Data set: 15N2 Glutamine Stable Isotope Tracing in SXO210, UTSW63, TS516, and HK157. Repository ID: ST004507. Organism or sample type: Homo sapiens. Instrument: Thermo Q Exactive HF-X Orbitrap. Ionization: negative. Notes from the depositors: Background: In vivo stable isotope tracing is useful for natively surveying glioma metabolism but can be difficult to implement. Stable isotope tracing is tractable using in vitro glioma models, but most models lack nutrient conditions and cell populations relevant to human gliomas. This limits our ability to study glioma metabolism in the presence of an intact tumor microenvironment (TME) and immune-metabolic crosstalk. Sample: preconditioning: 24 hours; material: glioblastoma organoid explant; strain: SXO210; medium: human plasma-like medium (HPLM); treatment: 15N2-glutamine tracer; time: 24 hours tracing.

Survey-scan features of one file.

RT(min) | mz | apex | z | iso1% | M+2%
12.58 | 121.029 | 2.9e7 | - | - | -
12.58 | 179.014 | 1.4e6 | - | - | -
12.65 | 94.981 | 1.3e6 | - | - | -
12.69 | 172.958 | 2.7e6 | - | - | -
12.71 | 165.019 | 1.2e8 | 1 | 0 | -
12.71 | 94.981 | 2.2e6 | - | - | -
12.71 | 122.033 | 2.0e6 | - | - | -
12.73 | 137.003 | 1.3e6 | - | - | -
12.79 | 165.016 | 9.8e5 | - | - | -
12.81 | 121.029 | 2.8e7 | - | - | -
12.83 | 94.981 | 2.4e6 | - | - | -
12.83 | 165.059 | 1.2e6 | - | - | -
12.91 | 119.035 | 1.3e7 | - | - | -
12.91 | 283.264 | 9.7e5 | - | - | -
12.91 | 121.031 | 9.4e5 | - | - | -
12.94 | 166.022 | 6.3e6 | - | - | -
12.98 | 121.029 | 2.7e7 | - | - | -
12.98 | 194.906 | 7.2e6 | - | - | -
12.98 | 116.928 | 3.7e6 | - | - | -
12.98 | 320.062 | 2.6e6 | 1 | 12 | 3
12.98 | 164.980 | 1.2e6 | 1 | 10 | -
13.00 | 302.052 | 9.9e5 | - | - | -
13.04 | 165.058 | 1.1e6 | - | - | -
13.06 | 119.035 | 1.2e7 | - | - | -
13.06 | 172.958 | 3.0e6 | - | - | -
13.06 | 94.981 | 2.4e6 | - | - | -
13.06 | 255.233 | 1.5e6 | - | - | -
13.06 | 165.015 | 8.9e5 | - | - | -
13.14 | 165.019 | 1.2e8 | 1 | 0 | -
13.14 | 121.029 | 3.2e7 | - | - | -
13.14 | 101.061 | 2.4e6 | - | - | -
13.16 | 137.003 | 1.6e6 | 1 | 2 | 6
13.18 | 119.035 | 1.1e7 | - | - | -
13.18 | 94.981 | 2.5e6 | - | - | -
13.23 | 166.022 | 1.2e7 | 1 | 7 | -
13.23 | 96.970 | 1.4e6 | - | - | -
13.23 | 165.015 | 7.7e5 | - | - | -
13.25 | 164.979 | 1.2e6 | - | - | -
13.25 | 165.058 | 9.4e5 | 1 | 14 | -
13.29 | 172.958 | 2.2e6 | - | - | -
13.35 | 172.958 | 2.5e6 | - | - | -
13.35 | 179.014 | 2.1e6 | - | - | -
13.37 | 137.003 | 1.8e6 | - | - | -
13.37 | 165.058 | 1.2e6 | 1 | 8 | -
13.39 | 101.061 | 2.1e6 | - | - | -
13.41 | 135.945 | 8.1e5 | - | - | -
13.43 | 141.017 | 3.7e6 | - | - | -
13.43 | 179.014 | 2.4e6 | - | - | -
13.43 | 164.980 | 1.3e6 | - | - | -
13.45 | 165.022 | 1.3e6 | - | - | -
13.45 | 165.024 | 7.2e5 | - | - | -
13.50 | 121.029 | 2.5e7 | - | - | -
13.52 | 155.002 | 5.3e6 | - | - | -
13.56 | 165.019 | 1.1e8 | - | - | -
13.56 | 179.014 | 2.5e6 | - | - | -
13.60 | 172.958 | 2.9e6 | - | - | -
13.60 | 99.006 | 9.8e5 | - | - | -
13.62 | 101.061 | 2.5e6 | - | - | -
13.62 | 137.003 | 2.0e6 | - | - | -
13.64 | 165.059 | 1.3e6 | - | - | -
13.64 | 165.016 | 9.9e5 | 1 | 7 | -
13.68 | 172.958 | 2.5e6 | - | - | -
13.72 | 121.029 | 2.4e7 | - | - | -
13.72 | 116.928 | 2.2e6 | - | - | -
13.75 | 121.029 | 2.7e7 | - | - | -
13.79 | 179.014 | 2.7e6 | - | - | -
13.79 | 94.981 | 2.0e6 | - | - | -
13.79 | 238.892 | 9.7e5 | - | - | -
13.81 | 137.003 | 2.3e6 | 1 | 2 | -
13.81 | 165.059 | 1.2e6 | 1 | 10 | -
13.83 | 101.061 | 2.2e6 | - | - | -
13.89 | 165.057 | 9.2e5 | - | - | -
13.89 | 165.015 | 8.0e5 | - | - | -
13.91 | 164.980 | 1.3e6 | - | - | -
13.95 | 119.035 | 1.1e7 | - | - | -
13.99 | 121.029 | 2.3e7 | - | - | -
14.00 | 194.906 | 3.4e6 | - | - | -
14.02 | 121.029 | 2.6e7 | - | - | -
14.02 | 164.980 | 1.2e6 | - | - | -
14.04 | 141.017 | 3.7e6 | - | - | -
14.04 | 172.958 | 2.5e6 | - | - | -
14.08 | 101.061 | 2.4e6 | - | - | -
14.08 | 165.022 | 9.3e5 | 1 | 7 | -
14.08 | 165.024 | 7.7e5 | 1 | 9 | -
14.12 | 221.025 | 2.1e6 | 1 | 7 | -
14.12 | 94.993 | 7.6e5 | - | - | -
14.14 | 119.035 | 9.5e6 | - | - | -
14.14 | 94.981 | 1.9e6 | - | - | -
14.16 | 116.928 | 1.5e6 | - | - | -
14.18 | 165.058 | 1.1e6 | 1 | 9 | -
14.18 | 94.993 | 7.7e5 | - | - | -
14.22 | 165.058 | 1.2e6 | 1 | 9 | -
14.24 | 119.035 | 9.9e6 | - | - | -
14.24 | 101.061 | 2.1e6 | - | - | -
14.24 | 94.993 | 7.3e5 | - | - | -
14.25 | 121.029 | 2.4e7 | - | - | -
14.25 | 137.003 | 2.4e6 | - | - | -
14.25 | 156.991 | 1.3e6 | - | - | -
14.27 | 165.019 | 1.1e8 | - | - | -
14.27 | 194.906 | 3.1e6 | - | - | -
14.27 | 94.981 | 2.4e6 | - | - | -
14.29 | 121.029 | 2.6e7 | - | - | -
14.33 | 116.928 | 1.5e6 | - | - | -
14.33 | 99.006 | 8.7e5 | - | - | -
14.35 | 94.981 | 2.0e6 | - | - | -
14.39 | 172.958 | 2.5e6 | - | - | -
14.39 | 101.061 | 2.2e6 | - | - | -
14.43 | 137.003 | 2.5e6 | - | - | -
14.45 | 121.029 | 2.3e7 | - | - | -
14.45 | 221.024 | 2.3e6 | - | - | -
14.47 | 406.902 | 1.0e6 | - | - | -
14.47 | 328.925 | 7.6e5 | 1 | 17 | -
14.49 | 318.858 | 9.0e5 | - | - | -
14.49 | 94.993 | 7.3e5 | - | - | -
